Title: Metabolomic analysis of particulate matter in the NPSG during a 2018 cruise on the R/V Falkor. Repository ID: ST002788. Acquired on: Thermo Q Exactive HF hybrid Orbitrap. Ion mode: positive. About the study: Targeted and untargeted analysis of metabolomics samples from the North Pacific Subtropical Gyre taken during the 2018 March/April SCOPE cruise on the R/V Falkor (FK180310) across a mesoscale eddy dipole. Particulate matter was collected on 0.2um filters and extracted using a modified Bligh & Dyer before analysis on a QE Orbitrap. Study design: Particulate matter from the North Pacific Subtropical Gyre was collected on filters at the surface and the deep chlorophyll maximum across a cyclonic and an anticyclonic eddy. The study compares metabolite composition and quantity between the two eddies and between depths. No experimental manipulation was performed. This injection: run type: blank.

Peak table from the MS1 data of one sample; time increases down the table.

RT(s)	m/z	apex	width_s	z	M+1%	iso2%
195	205.122	5.1e4	14	-	-	-
195	265.143	4.6e4	18	-	-	-
195	399.394	4.1e4	16	-	-	-
195	404.265	4.1e4	9	-	-	-
196	148.087	5.8e4	226	-	-	-
196	317.159	5.2e4	39	-	-	-
196	404.228	5.0e4	45	-	-	-
196	110.105	4.7e4	33	-	-	-
196	422.274	4.4e4	5	-	-	-
197	373.093	2.7e5	278	-	-	-
197	285.029	1.8e5	351	-	-	-
197	95.050	1.2e5	286	-	-	-
197	88.051	1.1e5	443	-	-	-
197	247.166	7.7e4	268	-	-	-
197	340.196	6.2e4	226	-	-	-
197	243.207	6.1e4	334	-	-	-
197	408.259	5.5e4	147	-	-	-
197	289.164	5.3e4	73	-	-	-
197	392.287	5.3e4	34	-	-	-
197	299.185	5.2e4	61	-	-	-
197	237.987	4.9e4	9	-	-	-
197	434.238	4.7e4	16	-	-	-
197	173.100	4.5e4	10	-	-	-
197	138.103	4.4e4	15	-	-	-
197	448.254	4.3e4	8	-	-	-
197	239.021	4.1e4	11	-	-	-
197	259.154	4.1e4	12	-	-	-
197	240.123	4.0e4	7	-	-	-
198	181.170	1.8e5	534	-	-	-
198	336.326	1.5e5	388	-	-	-
198	408.223	8.9e4	416	-	-	-
198	290.269	5.1e4	11	-	-	-
198	311.020	4.9e4	10	-	-	-
198	188.092	4.7e4	29	-	-	-
198	158.081	4.7e4	64	-	-	-
198	362.181	4.3e4	11	-	-	-
198	454.265	4.1e4	11	-	-	-
199	151.087	1.2e5	433	-	-	-
199	141.054	6.5e4	84	-	-	-
199	381.230	4.4e4	6	-	-	-
